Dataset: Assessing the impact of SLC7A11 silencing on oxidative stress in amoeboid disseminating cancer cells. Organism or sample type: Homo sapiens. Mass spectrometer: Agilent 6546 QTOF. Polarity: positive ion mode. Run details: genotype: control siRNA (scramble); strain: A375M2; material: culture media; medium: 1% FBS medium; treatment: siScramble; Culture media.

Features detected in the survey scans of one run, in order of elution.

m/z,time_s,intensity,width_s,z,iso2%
535.259,617,2.0e4,5,1,-
325.121,617,1.8e4,7,1,-
835.368,617,1.8e4,4,-,-
141.065,617,1.7e4,6,-,-
455.078,617,1.7e4,6,1,37
114.054,617,1.6e4,6,-,-
749.175,617,1.5e4,5,1,-
211.386,617,1.5e4,6,-,-
110.974,617,1.5e4,7,-,-
807.373,617,1.4e4,4,-,-
341.099,617,1.3e4,6,-,-
573.215,617,1.2e4,5,1,-
509.003,617,1.1e4,7,-,-
829.354,617,1.1e4,4,-,-
138.090,617,9.8e3,6,-,-
509.214,617,8.8e3,6,-,-
857.356,617,8.4e3,4,-,-
249.089,617,7.7e3,6,-,-
771.157,617,7.0e3,5,-,-
317.085,617,6.9e3,4,-,-
211.457,617,5.5e3,4,-,-
765.144,617,5.5e3,5,-,-
493.037,618,2.3e4,7,-,-
647.018,618,2.2e4,7,1,-
579.233,618,1.7e4,5,-,-
477.062,618,8.7e3,6,-,-
211.420,618,7.9e3,5,-,-
100.038,618,7.7e3,6,-,-
690.980,618,7.5e3,6,-,-
499.053,618,6.7e3,6,-,-
390.101,619,6.2e3,7,-,-
267.117,620,1.1e4,5,-,-
223.092,620,1.1e4,6,-,-
503.188,621,1.6e4,6,-,-
130.085,621,1.4e4,7,-,-
158.080,621,1.4e4,7,-,-
322.173,621,8.4e3,5,-,-
604.787,621,6.5e3,36,-,-
269.110,621,6.4e3,6,-,-
103.053,621,6.4e3,16,-,-
147.111,621,5.9e3,7,-,-
148.074,621,5.7e3,15,-,-
328.126,622,3.3e4,8,1,-
300.132,622,2.9e4,9,-,-
534.117,622,2.2e4,5,1,-
340.175,622,1.3e4,6,-,-
713.415,622,1.2e4,5,1,-
140.949,622,1.1e4,24,-,-
158.059,622,1.0e4,7,-,-
374.902,622,1.0e4,44,-,-
652.405,622,9.8e3,5,-,-
226.054,622,9.4e3,6,-,-
627.314,622,7.5e3,6,1,-
118.946,622,7.0e3,22,-,-
673.334,622,6.4e3,4,-,-
556.099,622,5.7e3,4,-,-
236.898,623,3.6e4,25,-,-
298.868,623,1.3e4,11,-,-
453.340,623,1.2e4,8,1,-
491.294,623,6.9e3,5,-,-
410.815,623,5.5e3,26,-,-
394.850,623,5.4e3,26,-,-
196.915,624,1.1e4,11,-,-
126.935,624,1.0e4,22,-,-
117.930,625,1.0e4,14,-,-
158.967,625,7.0e3,32,-,-
258.880,625,6.7e3,23,-,-
102.925,626,3.0e4,26,-,-
528.196,626,6.7e3,12,-,-
386.189,626,6.1e3,14,-,-
318.224,626,5.8e3,7,-,-
122.070,626,5.8e3,19,-,-
304.885,626,5.3e3,11,-,-
180.928,627,1.7e4,25,1,22
589.140,627,1.6e4,7,1,19
323.157,627,7.5e3,7,-,-
566.423,627,5.9e3,4,-,-
870.345,627,5.4e3,7,2,-
362.188,628,3.2e4,5,2,-
295.113,628,1.1e4,7,-,-
878.327,628,9.7e3,5,2,-
345.139,628,7.1e3,7,-,-
881.333,629,7.6e3,7,2,-
136.930,629,7.6e3,24,-,-
696.431,629,6.4e3,5,-,-
671.342,629,5.6e3,5,-,-
318.139,630,2.7e4,7,1,-
260.183,630,2.0e4,5,-,-
136.075,630,7.0e3,6,-,-
311.071,630,6.1e3,4,-,-
333.185,630,5.6e3,5,-,-
252.863,632,1.2e4,15,-,-
169.016,632,1.1e4,12,-,-
450.807,632,8.9e3,22,-,-
610.802,632,7.8e3,20,-,-
118.927,632,6.4e3,25,-,-
440.171,632,5.2e3,7,-,-
473.103,633,2.5e4,10,1,-
388.941,633,2.3e4,12,1,-
242.915,633,1.7e4,16,-,-
456.824,633,1.3e4,22,-,-
534.968,633,9.6e3,12,-,-
175.041,633,9.6e3,14,-,-
625.145,633,9.3e3,9,1,-
350.982,633,9.3e3,12,-,-
479.120,633,7.9e3,9,-,-
264.896,633,5.8e3,19,-,-
619.129,633,5.7e3,8,-,-
382.925,634,2.7e4,14,-,-
540.985,634,1.2e4,10,-,-
125.026,634,1.0e4,14,-,-
327.076,634,9.0e3,11,-,-
267.154,634,8.3e3,6,-,-
467.086,634,6.8e3,11,-,-
626.768,634,6.5e3,22,-,-
294.978,634,6.5e3,12,-,-
687.013,634,5.3e3,10,-,-
745.413,635,2.4e4,5,1,-
384.201,635,2.3e4,5,-,-
210.042,635,1.1e4,13,-,-
305.081,635,8.6e3,11,1,-
340.878,635,7.6e3,14,-,-
233.081,635,7.3e3,11,-,-
194.064,635,6.1e3,12,-,-
141.021,635,5.8e3,13,-,-
396.886,635,5.6e3,22,-,-
157.016,636,1.8e4,14,-,-
632.784,636,5.8e3,24,-,-
434.841,637,1.4e4,24,-,-
215.021,637,7.2e3,12,-,-
330.989,637,6.2e3,11,-,-
384.069,637,5.8e3,6,-,-
238.043,638,1.7e4,8,-,-
272.183,638,1.4e4,5,-,-
504.175,638,8.6e3,7,-,-
429.968,638,6.9e3,6,-,-
407.988,639,1.2e4,8,-,-
232.026,639,1.2e4,8,-,-
820.834,639,1.0e4,5,-,-
824.021,639,9.9e3,7,-,-
216.061,639,8.5e3,8,-,-
969.752,639,8.4e3,4,2,-
820.224,639,7.3e3,5,-,-
970.001,639,6.8e3,7,-,-
1069.518,639,6.5e3,5,-,-
1069.773,639,6.5e3,4,-,-
1075.266,639,6.1e3,5,-,-
1026.272,639,5.7e3,6,-,-
1035.011,639,5.4e3,9,-,-
362.168,639,5.2e3,4,-,-
1025.281,640,2.6e4,5,2,-
1025.529,640,2.6e4,6,2,-
816.831,640,2.4e4,5,-,-
815.828,640,2.3e4,5,-,-
1031.024,640,1.7e4,4,-,-
1019.532,640,1.7e4,6,-,-
1030.775,640,1.6e4,6,2,-
820.624,640,1.5e4,5,-,-
481.171,640,1.5e4,8,1,-
799.025,640,1.4e4,4,-,-
820.822,640,1.4e4,6,-,-
798.822,640,1.4e4,5,-,-
820.424,640,1.3e4,6,-,-
823.818,640,1.1e4,6,-,-
798.622,640,9.9e3,5,-,-
776.204,640,9.6e3,5,-,-
821.024,640,9.1e3,4,-,-
1025.031,640,8.1e3,5,-,-
827.832,640,7.2e3,5,-,-
824.214,640,7.1e3,5,1,-
998.269,640,7.1e3,5,-,-
396.894,640,6.8e3,28,-,-
1036.260,640,6.4e3,4,-,-
859.010,640,6.4e3,5,-,-
827.635,640,6.1e3,4,-,-
1037.025,640,5.7e3,5,-,-
1035.272,640,5.3e3,7,-,-
438.202,641,1.6e4,4,-,-
406.214,641,1.6e4,5,-,-
789.438,641,1.5e4,5,-,-
416.083,641,1.2e4,6,-,-
1025.018,641,9.1e3,6,-,-
1031.519,641,7.8e3,5,-,-
799.221,641,6.4e3,5,-,-
998.280,641,6.2e3,6,-,-
1029.273,641,5.8e3,9,2,-
260.183,642,2.9e4,4,-,-
295.112,642,1.2e4,7,-,-
336.150,642,1.1e4,8,-,-
314.168,642,1.0e4,9,-,-
586.027,642,9.6e3,14,-,-
293.143,642,9.2e3,8,-,-
202.051,642,8.3e3,13,-,-
265.113,642,7.0e3,11,-,-
823.625,642,7.0e3,8,-,-
608.008,642,6.6e3,5,-,-
845.628,642,6.2e3,7,-,-
353.154,642,6.2e3,6,-,-
366.076,642,5.4e3,13,-,-
213.085,642,5.2e3,12,-,-
1051.295,643,3.2e4,7,2,-
301.111,643,2.8e4,9,-,-
841.238,643,2.7e4,6,-,-
841.036,643,2.1e4,4,1,-
841.439,643,1.8e4,8,-,-
841.640,643,1.2e4,6,-,-
1056.785,643,1.1e4,11,2,-
1050.801,643,1.1e4,9,-,-
386.135,643,9.8e3,4,-,-
1056.532,643,9.8e3,8,2,-
840.838,643,8.2e3,6,-,-
1062.035,643,5.7e3,7,-,-
1051.046,644,2.5e4,7,2,-
929.037,644,1.3e4,10,1,26
1050.791,644,1.1e4,6,-,-
1029.790,644,5.9e3,6,-,-
944.997,644,5.6e3,4,-,-
374.034,645,3.6e4,11,2,-
143.080,645,3.5e4,7,-,-
112.111,645,3.4e4,7,-,-
649.147,645,2.5e4,7,1,-
633.178,645,2.4e4,6,1,19
731.093,645,2.2e4,6,1,23
825.109,645,2.1e4,7,1,19
553.002,645,2.0e4,11,1,-
325.079,645,2.0e4,14,2,-
158.116,645,1.9e4,7,-,-
181.063,645,1.8e4,11,-,-
502.103,645,1.6e4,5,2,-
747.060,645,1.4e4,10,1,-
923.021,645,1.4e4,11,1,-
255.078,645,1.3e4,11,-,-
245.093,645,1.3e4,12,-,-
226.076,645,1.2e4,10,-,-
170.108,645,1.1e4,6,-,-
215.083,645,1.1e4,10,-,-
138.090,645,1.1e4,5,-,-
611.200,645,1.0e4,5,-,-
110.974,645,9.9e3,7,-,-
271.073,645,9.4e3,11,-,-
115.053,645,9.3e3,10,-,-
231.078,645,9.3e3,11,-,-
551.061,645,8.9e3,10,2,-
211.386,645,8.7e3,5,-,-
202.075,645,8.5e3,11,-,-
1003.199,645,7.9e3,6,1,-
1058.289,645,7.6e3,7,-,-
775.058,645,7.4e3,10,1,-
211.421,645,7.0e3,5,-,-
1029.531,645,6.9e3,10,2,-
748.062,645,6.6e3,10,-,-
168.055,645,6.5e3,9,-,-
907.042,645,6.5e3,10,1,58
100.038,645,6.3e3,4,-,-
987.222,645,6.3e3,4,1,-
367.044,645,6.2e3,9,-,-
842.833,645,6.1e3,9,-,-
128.069,645,6.0e3,11,-,-
727.187,645,6.0e3,5,-,-
924.016,645,6.0e3,10,-,-
748.149,645,5.5e3,10,-,-
272.080,645,5.5e3,10,-,-
115.086,645,5.5e3,4,-,-
183.147,646,2.7e4,6,-,-
141.101,646,2.7e4,6,-,-
197.058,646,2.0e4,11,-,-
141.067,646,1.8e4,9,-,-
753.076,646,1.7e4,11,-,-
251.100,646,1.5e4,4,-,-
551.234,646,1.3e4,5,3,-
114.054,646,1.2e4,7,-,-
244.086,646,1.1e4,11,-,-
152.060,646,1.0e4,11,-,-
726.172,646,9.6e3,6,-,-
842.630,646,9.0e3,11,-,-
647.018,646,8.9e3,8,-,-
655.163,646,8.7e3,8,1,-
227.083,646,8.6e3,11,-,-
842.236,646,8.3e3,10,-,-
211.402,646,7.9e3,4,-,-
535.259,646,7.7e3,6,-,-
842.840,646,7.6e3,9,-,-
905.285,646,7.3e3,5,-,-
509.003,646,7.2e3,6,-,-
325.121,646,6.9e3,10,-,-
144.064,646,6.4e3,8,-,-
833.463,646,6.3e3,4,-,-
842.033,646,5.7e3,11,-,-
296.158,647,3.2e4,5,1,-
295.094,647,2.0e4,7,-,-
455.079,647,9.4e3,7,1,-
374.168,647,8.6e3,8,-,-
1052.294,647,8.2e3,10,2,-
493.037,647,8.1e3,9,-,-
212.036,647,8.1e3,14,-,-
317.089,647,7.7e3,6,-,-
113.004,647,7.2e3,12,-,-
334.137,647,6.2e3,4,-,-
843.034,647,6.0e3,7,-,-
1058.040,647,5.6e3,7,2,-
165.062,647,5.2e3,6,-,-
842.439,648,1.1e4,8,-,-
842.639,648,7.6e3,10,-,-
383.168,649,1.7e4,5,-,-
417.034,649,1.0e4,10,-,-
283.149,649,6.9e3,7,-,-
1083.818,649,6.8e3,9,1,-
210.032,649,5.3e3,8,-,-
568.969,650,3.5e4,12,1,-
399.024,650,3.5e4,12,1,-
348.235,650,2.6e4,7,1,-
1084.055,650,2.5e4,5,2,-
1083.805,650,2.3e4,7,2,-
867.646,650,2.1e4,7,-,-
867.444,650,2.0e4,7,-,-
867.245,650,1.8e4,6,-,-
867.846,650,1.4e4,7,-,-
590.949,650,1.3e4,11,-,-
868.044,650,1.1e4,7,-,-
189.019,650,1.1e4,11,-,-
1089.300,650,1.1e4,7,2,-
209.531,650,9.7e3,12,-,-
574.985,650,9.4e3,11,-,-
1089.550,650,8.8e3,6,2,-
1083.558,650,8.1e3,6,-,-
867.046,650,7.6e3,7,-,-
754.079,650,7.1e3,9,-,-
1085.051,650,6.4e3,5,-,-
872.038,650,6.3e3,5,-,-
198.006,650,6.1e3,11,-,-
764.118,650,5.9e3,11,-,-
396.149,651,3.1e4,8,1,-
366.045,651,1.3e4,10,2,-
158.026,651,1.3e4,15,-,-
410.070,651,1.2e4,6,-,-
434.033,651,1.1e4,12,1,-
149.987,651,1.1e4,12,-,-
119.918,651,1.1e4,12,-,-
744.932,651,1.1e4,12,-,-
265.102,651,1.1e4,9,-,-
293.144,651,9.9e3,6,-,-
1084.800,651,9.9e3,7,-,-
303.961,651,9.8e3,7,-,-
201.068,651,9.2e3,13,-,-
423.034,651,9.0e3,10,-,-
323.143,651,8.5e3,6,-,-
868.055,651,8.0e3,7,-,-
184.041,651,7.9e3,15,-,-
871.846,651,7.8e3,5,-,-
606.917,651,7.5e3,10,-,-
309.128,651,7.4e3,6,-,-
766.911,651,6.2e3,10,-,-
1089.787,651,6.2e3,6,-,-
921.998,651,6.0e3,25,-,-
945.000,651,5.7e3,6,1,-
716.425,652,9.5e3,5,-,-
694.444,652,9.2e3,4,-,-
298.868,652,5.6e3,6,-,-
497.154,653,2.0e4,6,-,-
385.216,653,1.6e4,5,-,-
479.144,653,7.3e3,4,-,-
456.176,655,2.2e4,5,1,-
803.456,655,2.1e4,6,1,-
478.157,655,9.0e3,6,-,-
781.475,655,8.6e3,6,-,-
138.090,656,1.1e4,7,-,-
183.111,656,1.1e4,7,-,-
701.486,657,3.2e4,6,1,-
113.070,657,3.0e4,6,-,-
112.111,657,2.8e4,6,-,-
183.147,657,2.6e4,7,-,-
471.056,657,2.4e4,7,1,-
229.152,657,2.0e4,7,-,-
125.070,657,1.9e4,8,-,-
835.369,657,1.9e4,4,-,-
551.233,657,1.7e4,6,1,-
296.157,657,1.7e4,6,-,-
295.094,657,1.5e4,6,-,-
557.249,657,1.4e4,4,-,-
535.259,657,8.3e3,4,-,-
647.018,657,6.2e3,6,-,-
182.103,657,6.0e3,4,-,-
165.062,657,6.0e3,5,-,-
181.095,657,5.5e3,8,-,-
169.132,658,2.3e4,7,-,-
158.116,658,8.4e3,7,-,-
396.099,659,6.1e3,4,-,-
348.112,660,1.2e4,6,-,-
300.334,660,8.7e3,13,-,-
1698.633,660,5.4e3,8,-,-
1676.538,662,5.3e3,8,-,-
304.208,663,1.4e4,4,-,-
430.239,663,8.4e3,4,-,-
1697.370,663,5.2e3,10,-,-
921.997,666,5.7e3,19,-,-
375.025,668,1.8e4,7,1,-
440.143,668,1.7e4,11,1,-
456.174,668,1.1e4,5,-,-
841.234,668,7.2e3,7,-,-
198.938,668,6.1e3,12,-,-
